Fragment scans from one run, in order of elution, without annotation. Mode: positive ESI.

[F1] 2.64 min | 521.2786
peak_list = [(129.101, 173), (133.058, 87), (147.077, 40), (193.133, 34), (199.105, 96), (201.123, 124), (215.139, 41), (216.097, 51), (217.118, 999), (218.123, 92), (229.117, 145), (230.119, 43), (231.098, 35), (244.091, 141), (244.130, 65), (245.113, 393), (246.116, 46), (247.121, 38), (314.167, 77), (358.170, 34), (443.211, 65), (474.224, 33)]

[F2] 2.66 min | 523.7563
peak_list = [(84.081, 40), (102.056, 45), (129.102, 164), (130.052, 37), (133.059, 98), (199.107, 106), (201.123, 247), (215.133, 36), (217.118, 999), (218.119, 65), (229.119, 179), (231.097, 36), (244.092, 77), (244.128, 91), (245.114, 386), (314.170, 55), (355.196, 51), (358.159, 89), (359.122, 58), (443.215, 68)]

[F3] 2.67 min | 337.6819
peak_list = [(84.050, 55), (84.081, 56), (110.071, 83), (118.067, 46), (130.049, 274), (136.076, 241), (143.118, 377), (146.096, 47), (147.076, 491), (165.050, 50), (172.113, 59), (226.160, 43), (227.103, 151), (229.115, 61), (231.124, 48), (233.127, 348), (234.136, 187), (244.127, 999), (245.130, 99), (261.121, 135), (298.143, 52), (299.202, 48)]

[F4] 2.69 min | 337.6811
peak_list = [(84.078, 49), (107.049, 65), (110.071, 121), (129.101, 120), (130.051, 241), (136.075, 372), (137.084, 59), (143.118, 801), (144.122, 74), (147.077, 729), (148.075, 49), (171.114, 92), (198.122, 58), (227.104, 251), (228.103, 60), (233.128, 721), (234.129, 89), (244.129, 999), (244.166, 66), (245.133, 92), (246.138, 53), (261.122, 185)]

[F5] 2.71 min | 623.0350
peak_list = [(289.943, 53), (331.953, 62), (351.961, 42), (393.970, 163), (395.968, 36), (411.978, 36), (413.976, 72), (415.973, 119), (455.988, 104), (457.980, 48), (475.990, 154), (477.989, 332), (478.989, 41), (540.005, 779), (541.010, 113), (558.015, 325), (623.030, 999)]

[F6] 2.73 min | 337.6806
peak_list = [(84.045, 41), (115.086, 39), (130.050, 168), (136.076, 221), (143.118, 641), (144.119, 64), (147.077, 587), (148.083, 34), (171.113, 95), (197.128, 31), (227.102, 218), (233.129, 428), (234.135, 83), (244.129, 999), (245.133, 118), (261.124, 120)]

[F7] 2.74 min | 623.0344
peak_list = [(244.129, 39), (289.946, 65), (331.955, 89), (351.959, 72), (393.971, 176), (395.967, 54), (413.976, 96), (415.970, 159), (455.988, 117), (457.984, 57), (475.992, 172), (477.990, 379), (478.986, 63), (540.007, 884), (541.006, 81), (558.019, 278), (559.025, 44), (623.031, 999)]

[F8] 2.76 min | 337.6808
peak_list = [(115.087, 44), (130.050, 235), (136.075, 149), (137.079, 39), (143.118, 532), (147.077, 524), (148.079, 61), (171.113, 66), (227.103, 239), (233.128, 531), (234.131, 81), (244.129, 999), (245.132, 111), (261.123, 111)]

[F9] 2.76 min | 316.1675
peak_list = [(84.044, 70), (112.085, 96), (120.080, 155), (129.102, 311), (130.047, 63), (139.085, 55), (141.107, 60), (183.124, 282), (183.148, 54), (200.150, 347), (212.101, 57), (213.086, 196), (222.123, 119), (227.112, 85), (229.155, 67), (240.134, 88), (241.135, 73), (255.105, 125), (258.159, 87), (272.136, 999), (273.136, 120), (309.190, 61)]

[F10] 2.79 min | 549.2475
peak_list = [(101.071, 60), (116.068, 44), (147.076, 62), (183.149, 158), (211.142, 129), (213.088, 80), (227.109, 57), (229.155, 879), (230.158, 118), (241.082, 132), (244.093, 69), (244.129, 999), (258.105, 87), (310.212, 69), (351.125, 46), (355.125, 76), (369.143, 118), (440.248, 59), (483.186, 56), (501.191, 57), (547.246, 374), (549.255, 47)]

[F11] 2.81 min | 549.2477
peak_list = [(101.071, 53), (147.076, 79), (183.150, 100), (211.146, 122), (213.087, 49), (215.140, 49), (229.156, 715), (230.158, 72), (241.081, 140), (244.094, 78), (244.129, 999), (258.108, 48), (310.209, 70), (316.187, 58), (343.196, 60), (355.126, 64), (369.138, 126), (372.151, 48), (463.255, 39), (466.157, 37), (483.185, 51), (501.193, 58)]

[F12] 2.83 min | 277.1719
peak_list = [(84.044, 256), (86.097, 320), (98.059, 158), (100.075, 95), (108.046, 72), (115.084, 60), (120.080, 180), (126.056, 73), (130.050, 488), (136.074, 66), (137.072, 123), (147.076, 321), (165.136, 85), (169.135, 454), (183.149, 999), (184.154, 127), (197.127, 171), (211.143, 797), (212.147, 106), (227.106, 204), (244.128, 359), (264.202, 129)]

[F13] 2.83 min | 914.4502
peak_list = [(144.102, 47), (217.120, 130), (229.124, 63), (244.130, 80), (332.152, 46), (355.160, 60), (394.186, 47), (468.251, 69), (553.345, 57), (567.234, 68), (579.269, 43), (585.254, 169), (586.259, 63), (587.274, 47), (652.310, 43), (670.337, 93), (671.338, 78), (680.320, 80), (681.332, 66), (698.337, 823), (699.343, 328), (914.449, 999)]

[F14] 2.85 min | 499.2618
peak_list = [(110.073, 55), (191.080, 48), (197.128, 78), (199.110, 97), (211.143, 64), (215.140, 48), (217.118, 889), (218.121, 148), (230.117, 49), (259.089, 75), (266.125, 54), (296.159, 145), (300.148, 52), (314.174, 999), (315.173, 172), (318.152, 58), (346.153, 165), (363.176, 252), (364.185, 63), (446.217, 139), (474.211, 559), (475.213, 206)]

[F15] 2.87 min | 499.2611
peak_list = [(86.096, 36), (110.073, 98), (191.078, 32), (195.112, 77), (199.109, 90), (217.118, 955), (218.120, 120), (266.125, 99), (296.161, 122), (302.159, 31), (314.170, 999), (315.176, 131), (328.686, 35), (346.148, 177), (347.150, 48), (363.178, 218), (364.176, 38), (446.212, 175), (447.216, 47), (474.208, 765), (475.211, 162), (476.263, 54)]

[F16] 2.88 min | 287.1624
peak_list = [(84.043, 87), (110.071, 102), (111.088, 96), (112.088, 315), (113.070, 328), (116.072, 740), (120.081, 348), (124.088, 98), (127.087, 363), (140.080, 99), (151.094, 70), (152.079, 109), (154.099, 115), (155.082, 492), (157.112, 144), (169.108, 727), (180.073, 71), (186.134, 847), (187.138, 135), (197.103, 245), (214.131, 999), (215.131, 139)]

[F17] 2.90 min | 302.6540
peak_list = [(84.045, 89), (91.055, 97), (98.060, 101), (107.047, 82), (116.071, 330), (128.109, 50), (129.103, 48), (130.085, 70), (134.097, 51), (136.075, 999), (137.076, 212), (147.051, 44), (169.132, 355), (175.119, 52), (181.097, 80), (183.148, 42), (190.119, 72), (197.125, 90), (201.123, 57), (227.104, 79), (233.128, 297), (261.121, 156)]

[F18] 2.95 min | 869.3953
peak_list = [(227.100, 107), (296.126, 254), (296.160, 179), (324.155, 464), (348.176, 164), (393.175, 190), (409.245, 107), (437.237, 181), (438.240, 98), (494.225, 94), (522.217, 999), (523.223, 343), (607.308, 192), (608.305, 99), (635.304, 459), (636.305, 268), (653.318, 99), (670.339, 225), (671.329, 435), (672.326, 188), (850.396, 161), (851.380, 159)]

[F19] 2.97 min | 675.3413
peak_list = [(136.076, 158), (169.135, 263), (197.127, 408), (215.141, 131), (217.123, 223), (226.116, 132), (227.107, 241), (229.119, 141), (230.115, 161), (233.131, 188), (235.104, 161), (244.129, 999), (245.125, 133), (314.170, 329), (326.170, 727), (332.158, 139), (407.195, 131), (431.225, 151), (441.229, 159), (504.246, 188), (505.250, 159), (527.274, 190)]

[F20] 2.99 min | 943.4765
peak_list = [(230.117, 186), (284.123, 170), (285.126, 75), (329.179, 64), (397.207, 433), (398.217, 137), (442.228, 53), (496.272, 283), (497.232, 61), (498.241, 78), (593.294, 58), (597.319, 52), (610.317, 204), (625.318, 74), (709.381, 294), (710.399, 94), (730.357, 999), (731.366, 383), (732.369, 125), (838.425, 72), (839.425, 89), (943.476, 854)]

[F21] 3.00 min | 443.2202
peak_list = [(110.069, 251), (116.069, 343), (129.102, 109), (155.079, 64), (155.092, 63), (156.075, 80), (183.114, 95), (197.128, 200), (200.142, 58), (215.101, 100), (215.142, 79), (217.119, 999), (218.121, 134), (225.117, 62), (226.115, 75), (229.154, 86), (230.113, 112), (247.111, 61), (266.161, 101), (267.165, 71), (268.169, 61), (395.207, 100)]

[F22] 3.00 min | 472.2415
peak_list = [(106.052, 283), (129.101, 143), (130.051, 153), (136.077, 126), (155.078, 156), (185.166, 175), (186.124, 999), (201.126, 175), (214.117, 158), (217.083, 606), (217.114, 175), (218.092, 120), (219.088, 150), (229.111, 136), (229.152, 315), (235.092, 125), (240.104, 140), (244.167, 151), (284.126, 943), (285.132, 200), (369.212, 160), (397.211, 442)]

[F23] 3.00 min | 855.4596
peak_list = [(186.125, 128), (230.113, 213), (284.126, 355), (332.144, 101), (369.217, 148), (397.201, 345), (398.210, 141), (496.276, 432), (497.241, 89), (597.330, 105), (610.314, 128), (625.320, 195), (626.313, 98), (642.347, 999), (643.352, 210), (644.010, 785), (645.022, 87), (709.386, 184), (710.387, 99), (838.445, 118), (853.341, 87), (855.455, 318)]

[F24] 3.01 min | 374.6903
peak_list = [(102.055, 33), (104.054, 54), (120.081, 45), (129.102, 73), (130.086, 71), (147.113, 239), (148.115, 31), (167.081, 649), (168.085, 36), (185.093, 382), (186.094, 43), (209.126, 31), (215.085, 53), (217.134, 300), (218.136, 33), (226.155, 146), (233.095, 168), (234.103, 33), (244.165, 999), (245.128, 104), (245.169, 125)]

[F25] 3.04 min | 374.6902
peak_list = [(84.081, 54), (102.054, 41), (104.052, 94), (120.078, 40), (122.060, 38), (129.101, 164), (130.087, 102), (147.112, 250), (167.081, 651), (168.064, 31), (168.084, 53), (185.092, 463), (215.085, 49), (217.133, 395), (218.138, 34), (226.155, 149), (233.095, 185), (244.165, 999), (245.127, 99), (245.167, 125)]

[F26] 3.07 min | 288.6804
peak_list = [(93.044, 37), (100.025, 32), (110.071, 999), (111.074, 166), (116.071, 246), (120.083, 45), (155.096, 41), (170.065, 172), (178.135, 499), (179.140, 43), (183.149, 80), (188.117, 34), (198.058, 57), (203.087, 34), (206.129, 32), (211.144, 33), (223.154, 434), (224.156, 117), (251.150, 107)]

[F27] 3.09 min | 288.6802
peak_list = [(94.031, 44), (95.060, 74), (110.072, 999), (111.077, 101), (116.070, 192), (138.068, 59), (155.095, 73), (161.108, 40), (170.065, 38), (178.133, 684), (181.105, 40), (183.156, 38), (194.116, 38), (200.111, 48), (206.127, 100), (211.146, 52), (223.155, 726), (224.159, 146), (233.143, 44), (234.121, 62), (246.152, 43), (251.152, 205)]

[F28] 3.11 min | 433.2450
peak_list = [(84.043, 147), (86.099, 116), (110.095, 80), (120.079, 119), (129.102, 102), (130.084, 75), (143.120, 74), (156.082, 107), (167.082, 133), (169.092, 76), (181.096, 77), (184.115, 72), (211.148, 109), (212.135, 84), (217.084, 101), (217.136, 126), (229.153, 135), (245.129, 93), (263.139, 999), (264.144, 163), (334.182, 82), (380.162, 73)]

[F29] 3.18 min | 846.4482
peak_list = [(229.154, 222), (230.114, 999), (231.118, 178), (329.179, 136), (351.156, 115), (387.174, 83), (434.236, 80), (464.234, 203), (465.249, 80), (482.244, 114), (501.258, 89), (527.272, 94), (533.295, 253), (534.296, 89), (545.299, 85), (563.305, 376), (564.310, 86), (581.323, 83), (599.324, 158), (600.340, 87), (792.414, 113), (828.431, 99)]

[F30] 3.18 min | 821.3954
peak_list = [(201.126, 102), (229.152, 152), (230.113, 477), (244.126, 232), (245.114, 999), (249.123, 86), (261.129, 107), (262.106, 130), (279.139, 168), (286.182, 86), (297.146, 87), (346.182, 175), (358.174, 107), (428.222, 110), (489.230, 542), (490.245, 113), (493.244, 191), (523.261, 320), (738.372, 93), (767.367, 125), (803.396, 100), (818.409, 133)]

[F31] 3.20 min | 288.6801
peak_list = [(93.046, 30), (95.060, 39), (110.071, 999), (111.073, 56), (116.071, 215), (138.065, 50), (178.134, 375), (179.136, 35), (206.128, 43), (223.155, 428), (224.157, 53), (251.150, 139)]

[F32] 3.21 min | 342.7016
peak_list = [(86.096, 148), (102.055, 42), (133.061, 80), (183.149, 59), (185.164, 54), (197.128, 58), (211.143, 45), (213.086, 307), (214.091, 36), (215.138, 945), (216.141, 106), (230.113, 219), (243.133, 999), (244.137, 113)]

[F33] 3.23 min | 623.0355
peak_list = [(290.926, 39), (291.936, 42), (331.954, 97), (351.958, 61), (393.970, 152), (413.978, 101), (415.969, 122), (455.989, 166), (457.984, 52), (475.995, 195), (477.989, 321), (478.991, 76), (494.001, 42), (540.006, 928), (541.009, 156), (558.015, 255), (559.025, 39), (621.331, 48), (623.032, 999)]

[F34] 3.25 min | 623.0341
peak_list = [(289.944, 44), (331.952, 58), (351.956, 45), (393.971, 122), (413.976, 115), (415.974, 97), (455.987, 142), (475.992, 174), (477.989, 312), (540.006, 819), (541.013, 81), (558.017, 260), (623.032, 999)]

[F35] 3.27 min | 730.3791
peak_list = [(217.132, 195), (244.128, 130), (245.116, 999), (246.119, 256), (284.124, 357), (316.157, 151), (341.182, 101), (357.153, 107), (358.212, 179), (369.211, 128), (375.236, 152), (392.184, 121), (397.209, 258), (472.243, 110), (486.271, 460), (487.272, 131), (489.233, 295), (490.234, 110), (514.288, 407), (515.295, 160), (560.271, 116), (730.374, 244)]

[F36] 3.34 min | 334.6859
peak_list = [(86.095, 99), (96.079, 52), (125.071, 114), (139.087, 47), (141.102, 249), (153.064, 45), (156.103, 324), (167.082, 339), (183.117, 92), (183.151, 141), (184.108, 235), (185.104, 61), (195.076, 111), (201.124, 999), (202.131, 56), (212.104, 452), (229.156, 375), (230.158, 56), (239.141, 51), (264.134, 62), (267.134, 82), (309.145, 199)]

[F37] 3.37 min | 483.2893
peak_list = [(169.130, 33), (171.110, 32), (183.150, 111), (187.105, 36), (195.111, 51), (211.148, 121), (212.104, 31), (215.138, 999), (216.142, 100), (229.155, 69), (230.112, 60), (308.198, 128), (316.191, 45), (409.241, 82), (421.276, 34), (426.270, 49)]

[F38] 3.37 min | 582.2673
peak_list = [(129.100, 114), (133.059, 135), (171.117, 87), (173.091, 150), (185.170, 104), (186.128, 233), (189.085, 100), (197.128, 133), (213.086, 160), (214.117, 99), (217.122, 92), (229.152, 159), (230.114, 999), (231.118, 127), (244.127, 382), (245.123, 112), (300.142, 87), (314.164, 159), (339.201, 94), (353.216, 95), (454.193, 103), (534.223, 192)]

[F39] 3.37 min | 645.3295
peak_list = [(120.080, 386), (183.149, 514), (195.112, 263), (211.142, 231), (212.139, 227), (216.096, 227), (217.131, 210), (226.119, 423), (227.104, 230), (235.118, 300), (266.123, 475), (278.151, 308), (296.158, 267), (331.162, 627), (332.165, 184), (363.180, 289), (367.232, 195), (377.221, 234), (395.226, 329), (428.212, 999), (429.218, 230), (628.290, 227)]

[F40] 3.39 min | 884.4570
peak_list = [(133.085, 44), (221.144, 50), (229.098, 46), (230.113, 178), (244.132, 64), (288.195, 38), (314.169, 70), (342.184, 124), (344.192, 50), (353.218, 32), (369.172, 35), (428.205, 41), (472.233, 51), (516.288, 237), (517.287, 46), (521.277, 30), (597.267, 80), (682.362, 40), (710.358, 262), (711.361, 122), (767.370, 39), (884.454, 999)]

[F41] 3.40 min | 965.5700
peak_list = [(147.073, 45), (211.142, 77), (229.149, 53), (230.113, 195), (231.116, 50), (244.126, 67), (308.193, 57), (326.212, 72), (341.183, 60), (421.279, 37), (428.221, 130), (429.222, 43), (522.348, 44), (527.274, 58), (650.392, 43), (651.395, 52), (735.839, 39), (751.437, 211), (752.431, 71), (852.484, 80), (870.100, 40), (965.565, 999)]

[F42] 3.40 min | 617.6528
peak_list = [(120.081, 137), (147.071, 56), (157.135, 71), (211.143, 168), (214.128, 55), (215.136, 106), (229.155, 167), (230.114, 255), (244.129, 441), (266.127, 108), (293.160, 68), (296.163, 67), (324.151, 64), (326.205, 145), (331.162, 67), (341.180, 999), (342.184, 189), (363.184, 74), (395.233, 67), (468.245, 68), (503.296, 62), (540.005, 89)]

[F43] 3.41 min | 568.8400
peak_list = [(129.102, 39), (213.087, 86), (226.118, 62), (230.113, 999), (231.116, 114), (329.181, 31), (339.201, 50), (468.243, 107)]

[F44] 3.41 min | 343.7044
peak_list = [(112.087, 226), (116.070, 87), (120.081, 92), (127.086, 109), (140.081, 64), (154.096, 111), (155.082, 221), (156.086, 51), (157.108, 117), (169.108, 431), (180.076, 49), (183.151, 73), (186.136, 176), (187.143, 69), (197.103, 398), (198.106, 59), (214.130, 999), (215.132, 82), (217.134, 148), (225.098, 114), (229.155, 408), (311.184, 188)]

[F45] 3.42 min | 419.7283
peak_list = [(86.095, 73), (127.087, 54), (133.060, 151), (155.082, 506), (183.148, 385), (184.153, 54), (213.087, 303), (217.133, 315), (218.139, 50), (230.113, 999), (231.118, 105), (240.169, 113), (245.126, 168), (252.133, 280), (253.136, 68), (257.128, 43), (268.159, 51), (337.223, 394), (338.226, 100), (365.217, 253), (399.203, 213), (400.202, 77)]

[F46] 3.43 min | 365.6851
peak_list = [(84.081, 42), (104.053, 43), (120.080, 84), (122.061, 49), (129.103, 122), (130.086, 90), (147.113, 305), (167.082, 818), (168.084, 98), (195.076, 42), (209.128, 33), (215.085, 77), (217.134, 459), (218.138, 64), (226.154, 144), (244.165, 999), (245.128, 150), (245.169, 96), (340.133, 31)]

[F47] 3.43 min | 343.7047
peak_list = [(112.087, 246), (120.081, 82), (127.086, 91), (140.081, 66), (142.097, 49), (154.099, 81), (155.081, 196), (157.109, 128), (169.109, 376), (172.110, 52), (183.149, 49), (186.135, 239), (197.102, 345), (198.105, 52), (214.130, 999), (215.128, 67), (217.134, 123), (229.154, 532), (230.156, 80), (294.154, 74), (310.194, 73), (311.182, 182)]

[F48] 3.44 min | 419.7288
peak_list = [(116.069, 67), (120.082, 58), (133.063, 54), (155.082, 376), (156.086, 48), (183.150, 516), (184.153, 77), (213.090, 208), (217.134, 370), (230.114, 999), (231.120, 86), (240.173, 94), (245.133, 176), (252.138, 272), (253.141, 48), (257.126, 51), (337.226, 334), (338.228, 45), (365.219, 262), (371.204, 62), (399.202, 198), (400.211, 50)]

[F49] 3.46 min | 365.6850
peak_list = [(116.068, 91), (120.079, 108), (129.103, 140), (130.086, 107), (147.112, 315), (151.086, 95), (167.081, 999), (181.099, 67), (193.106, 66), (195.076, 87), (196.112, 108), (209.134, 108), (217.135, 508), (221.106, 203), (226.154, 78), (229.154, 234), (238.133, 222), (243.122, 64), (244.165, 991), (245.127, 125), (245.172, 128), (335.182, 90)]

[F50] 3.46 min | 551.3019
peak_list = [(155.117, 66), (183.113, 67), (186.127, 58), (195.112, 47), (200.140, 592), (201.142, 95), (215.138, 151), (222.122, 66), (228.133, 100), (229.116, 33), (229.155, 145), (230.119, 36), (230.158, 47), (244.130, 51), (250.115, 43), (325.188, 39), (326.207, 999), (327.208, 120), (437.735, 174)]

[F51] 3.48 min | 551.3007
peak_list = [(155.117, 59), (183.112, 31), (200.139, 620), (201.138, 76), (215.139, 220), (222.122, 54), (228.135, 93), (229.152, 214), (230.112, 43), (244.128, 55), (308.200, 54), (316.190, 38), (326.207, 999), (327.212, 129), (437.734, 102)]

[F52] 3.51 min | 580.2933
peak_list = [(155.080, 127), (169.097, 111), (169.134, 124), (186.122, 999), (187.125, 96), (213.123, 92), (214.118, 209), (215.137, 220), (217.133, 108), (229.154, 124), (230.115, 166), (244.127, 170), (245.111, 295), (246.126, 112), (272.159, 117), (302.076, 106), (310.208, 116), (326.211, 135), (367.236, 91), (369.215, 129), (397.210, 174), (578.331, 124)]

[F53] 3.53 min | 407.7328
peak_list = [(114.091, 178), (130.050, 190), (136.076, 79), (147.076, 448), (169.133, 400), (185.163, 272), (197.129, 261), (198.113, 218), (216.123, 145), (227.100, 251), (227.176, 389), (229.152, 81), (234.134, 203), (235.147, 84), (244.129, 999), (245.130, 183), (255.170, 506), (256.172, 81), (291.168, 170), (311.191, 106), (339.191, 130), (352.223, 92)]

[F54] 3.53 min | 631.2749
peak_list = [(147.076, 75), (155.080, 54), (183.091, 60), (183.148, 55), (184.075, 186), (188.072, 74), (211.145, 110), (212.105, 63), (215.140, 152), (229.097, 999), (229.153, 72), (230.097, 137), (231.107, 48), (241.081, 134), (244.127, 50), (245.123, 48), (255.150, 59), (258.108, 343), (276.116, 52), (283.144, 103), (328.164, 47), (485.202, 56)]

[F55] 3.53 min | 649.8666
peak_list = [(120.081, 87), (126.058, 70), (183.150, 74), (195.112, 100), (212.138, 154), (216.100, 80), (226.118, 172), (229.156, 249), (230.113, 896), (231.120, 127), (234.107, 71), (244.132, 121), (245.118, 95), (266.126, 162), (323.168, 194), (331.162, 326), (332.167, 62), (363.174, 80), (385.236, 60), (395.235, 66), (428.211, 999), (429.218, 160)]

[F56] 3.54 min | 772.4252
peak_list = [(169.098, 86), (197.131, 102), (203.097, 88), (212.137, 83), (215.134, 92), (226.119, 119), (229.145, 99), (230.113, 314), (244.125, 197), (245.115, 999), (246.116, 116), (284.128, 84), (285.095, 93), (326.172, 110), (344.178, 90), (358.210, 120), (392.180, 88), (397.204, 82), (489.234, 237), (490.232, 168), (528.313, 95), (560.269, 174)]

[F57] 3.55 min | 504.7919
peak_list = [(101.072, 30), (133.061, 80), (169.132, 50), (197.129, 73), (198.126, 30), (213.087, 129), (215.139, 83), (226.119, 161), (230.113, 999), (231.116, 111), (325.187, 56), (339.203, 115), (438.270, 66), (468.245, 151), (469.247, 38)]

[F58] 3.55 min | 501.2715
peak_list = [(127.088, 98), (136.075, 280), (155.081, 237), (169.133, 184), (181.097, 140), (197.126, 207), (213.085, 127), (215.139, 994), (216.140, 107), (226.118, 113), (230.113, 999), (243.135, 62), (258.107, 92), (272.160, 235), (280.161, 83), (292.129, 278), (310.213, 80), (325.186, 91), (339.201, 78), (367.229, 71), (421.170, 165), (468.243, 173)]

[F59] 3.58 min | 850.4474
peak_list = [(201.139, 132), (212.107, 92), (213.121, 85), (229.136, 339), (230.113, 624), (231.120, 91), (244.128, 247), (257.127, 552), (258.129, 83), (349.222, 226), (377.223, 177), (393.178, 137), (394.153, 75), (394.180, 75), (395.175, 82), (411.197, 140), (428.219, 104), (440.255, 85), (593.340, 252), (621.339, 591), (622.335, 149), (850.438, 999)]

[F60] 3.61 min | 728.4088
peak_list = [(116.072, 79), (169.133, 65), (171.121, 62), (186.122, 94), (201.120, 87), (217.087, 78), (217.136, 84), (226.117, 64), (229.154, 110), (230.115, 401), (244.129, 304), (244.172, 102), (245.130, 151), (285.148, 195), (323.169, 75), (341.188, 64), (398.227, 155), (428.214, 67), (463.175, 70), (562.436, 64), (615.329, 61), (728.407, 999)]

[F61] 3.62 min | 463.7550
peak_list = [(120.081, 49), (148.061, 51), (169.140, 76), (181.102, 43), (195.114, 60), (197.127, 108), (198.131, 64), (217.133, 225), (223.158, 49), (227.102, 84), (229.116, 40), (245.114, 999), (246.120, 96), (269.154, 46), (294.184, 50), (342.181, 107), (355.150, 42), (358.213, 101), (428.273, 40), (441.246, 116), (455.262, 141), (456.268, 44)]

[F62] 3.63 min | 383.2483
peak_list = [(86.096, 196), (120.080, 109), (130.051, 312), (147.077, 228), (169.135, 425), (175.119, 94), (183.151, 117), (184.118, 169), (185.165, 519), (197.128, 234), (200.108, 114), (211.141, 212), (213.159, 434), (214.156, 158), (217.137, 198), (227.102, 165), (227.135, 102), (228.108, 136), (244.129, 999), (245.134, 238), (282.217, 112), (308.231, 132)]

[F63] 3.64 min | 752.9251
peak_list = [(215.139, 999), (216.141, 68), (230.113, 74), (263.138, 77), (316.185, 159), (340.164, 70), (344.183, 92), (392.182, 63), (453.244, 204), (489.236, 232), (490.239, 85), (522.261, 67), (545.293, 85), (588.302, 146), (635.353, 270), (636.346, 139), (637.339, 60), (638.352, 102), (653.362, 812), (654.366, 338), (655.366, 79), (751.364, 676)]

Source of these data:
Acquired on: maXis
Sample: setting: bioreactor; treatment: Chenodeoxycholic acid; time: 0 h
Dataset: Bile Acid Bioreactor Samples
MassIVE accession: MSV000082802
